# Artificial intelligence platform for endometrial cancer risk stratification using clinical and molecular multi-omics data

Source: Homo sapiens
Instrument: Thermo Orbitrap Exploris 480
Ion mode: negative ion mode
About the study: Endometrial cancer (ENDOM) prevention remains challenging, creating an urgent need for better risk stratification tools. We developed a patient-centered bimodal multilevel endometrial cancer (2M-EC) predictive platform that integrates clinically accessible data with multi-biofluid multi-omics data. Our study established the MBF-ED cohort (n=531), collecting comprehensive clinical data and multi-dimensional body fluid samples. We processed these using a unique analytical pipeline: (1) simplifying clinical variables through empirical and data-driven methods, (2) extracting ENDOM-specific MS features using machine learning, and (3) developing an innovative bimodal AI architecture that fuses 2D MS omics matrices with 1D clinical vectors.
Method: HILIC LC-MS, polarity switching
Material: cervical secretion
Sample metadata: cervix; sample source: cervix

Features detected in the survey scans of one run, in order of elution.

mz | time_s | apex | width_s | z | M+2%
735.523 | 207 | 1.6e5 | 3 | - | -
341.208 | 207 | 1.5e5 | 5 | - | -
173.958 | 207 | 1.4e5 | 6 | - | -
255.631 | 207 | 1.2e5 | 3 | - | -
239.093 | 208 | 2.1e6 | 10 | 1 | -
759.566 | 208 | 1.3e6 | 5 | 1 | -
843.585 | 208 | 8.0e5 | 5 | 1 | -
616.471 | 208 | 6.8e5 | 5 | 1 | -
195.103 | 208 | 6.7e5 | 10 | - | -
813.547 | 208 | 5.3e5 | 13 | 1 | -
747.566 | 208 | 4.1e5 | 5 | 1 | -
76.395 | 208 | 3.4e5 | 5 | - | -
642.487 | 208 | 3.2e5 | 4 | 1 | -
764.556 | 208 | 3.2e5 | 5 | 1 | -
84.621 | 208 | 2.8e5 | 5 | - | -
261.055 | 208 | 2.4e5 | 19 | - | -
167.119 | 208 | 2.2e5 | 49 | - | -
625.192 | 208 | 2.1e5 | 3 | - | -
320.997 | 208 | 2.0e5 | 29 | - | -
800.592 | 208 | 2.0e5 | 3 | - | -
623.194 | 208 | 2.0e5 | 3 | - | -
327.135 | 208 | 1.8e5 | 8 | - | -
819.541 | 208 | 1.8e5 | 4 | - | -
376.186 | 208 | 1.6e5 | 9 | - | -
250.145 | 208 | 1.6e5 | 37 | - | -
602.388 | 208 | 1.6e5 | 7 | - | -
781.501 | 208 | 1.1e5 | 6 | - | -
685.529 | 209 | 1.4e6 | 5 | 1 | -
261.075 | 209 | 4.5e5 | 9 | - | -
223.076 | 209 | 3.9e5 | 7 | - | -
698.475 | 209 | 2.2e5 | 3 | - | -
566.384 | 209 | 2.1e5 | 4 | - | -
556.351 | 209 | 1.5e5 | 5 | - | -
462.299 | 209 | 2.1e6 | 3 | 1 | -
354.204 | 209 | 1.1e6 | 6 | 1 | -
910.553 | 209 | 8.7e5 | 5 | - | -
659.514 | 209 | 7.2e5 | 5 | 1 | -
109.041 | 209 | 7.0e5 | 50 | - | -
544.377 | 209 | 6.2e5 | 5 | 1 | -
600.391 | 209 | 5.4e5 | 7 | - | -
869.555 | 209 | 5.1e5 | 6 | - | -
942.614 | 209 | 4.0e5 | 5 | 1 | -
673.529 | 209 | 3.9e5 | 5 | - | -
744.467 | 209 | 3.0e5 | 4 | - | -
739.536 | 209 | 2.8e5 | 5 | - | -
882.592 | 209 | 2.5e5 | 3 | - | -
106.041 | 209 | 2.4e5 | 49 | - | -
270.110 | 209 | 2.3e5 | 35 | - | -
923.606 | 209 | 2.1e5 | 5 | - | -
482.186 | 209 | 1.9e5 | 5 | - | -
110.036 | 209 | 1.8e5 | 39 | - | -
136.027 | 209 | 1.7e5 | 17 | - | -
867.540 | 209 | 1.6e5 | 5 | - | -
277.218 | 209 | 1.5e5 | 13 | - | -
328.224 | 209 | 1.5e5 | 5 | - | -
212.104 | 209 | 1.2e5 | 14 | - | -
896.587 | 210 | 1.3e6 | 6 | 1 | 42
911.564 | 210 | 1.1e6 | 6 | 1 | -
518.362 | 210 | 9.0e5 | 5 | 1 | -
733.551 | 210 | 6.7e5 | 5 | 1 | -
284.268 | 210 | 5.7e5 | 57 | - | -
920.631 | 210 | 5.2e5 | 5 | 1 | -
858.594 | 210 | 4.0e5 | 4 | - | -
95.624 | 210 | 3.0e5 | 5 | - | -
907.533 | 210 | 2.9e5 | 5 | - | -
409.236 | 210 | 1.9e5 | 5 | - | -
275.032 | 210 | 1.8e5 | 5 | - | -
98.172 | 210 | 1.5e5 | 4 | - | -
95.736 | 210 | 1.4e5 | 4 | - | -
98.619 | 210 | 1.4e5 | 5 | - | -
217.085 | 210 | 1.2e5 | 5 | - | -
199.170 | 211 | 5.0e5 | 57 | - | -
943.506 | 211 | 3.8e5 | 5 | 1 | -
131.035 | 211 | 2.1e5 | 22 | - | -
171.041 | 211 | 1.9e5 | 18 | - | -
139.015 | 211 | 1.8e5 | 37 | - | -
494.242 | 211 | 1.3e5 | 5 | - | -
114.056 | 211 | 1.2e5 | 24 | - | -
909.550 | 211 | 1.5e6 | 5 | - | -
913.581 | 211 | 1.3e6 | 5 | 1 | 17
967.553 | 211 | 1.1e6 | 5 | 1 | -
492.347 | 211 | 9.7e5 | 6 | 1 | -
98.507 | 211 | 7.0e5 | 5 | - | -
206.155 | 211 | 6.9e5 | 45 | - | -
759.518 | 211 | 6.4e5 | 7 | - | -
516.346 | 211 | 4.4e5 | 5 | - | -
142.051 | 211 | 4.3e5 | 9 | - | -
832.510 | 211 | 3.4e5 | 7 | - | -
148.044 | 211 | 2.3e5 | 7 | - | -
757.503 | 211 | 2.2e5 | 5 | - | -
965.536 | 211 | 1.9e5 | 3 | - | -
87.020 | 211 | 1.8e5 | 33 | - | -
239.060 | 211 | 1.8e5 | 6 | - | -
164.072 | 211 | 1.7e5 | 15 | - | -
599.320 | 211 | 1.7e5 | 5 | - | -
71.050 | 211 | 1.6e5 | 7 | - | -
302.151 | 211 | 1.6e5 | 6 | - | -
102.028 | 211 | 1.5e5 | 18 | - | -
226.120 | 211 | 1.4e5 | 19 | - | -
529.313 | 211 | 1.4e5 | 3 | - | -
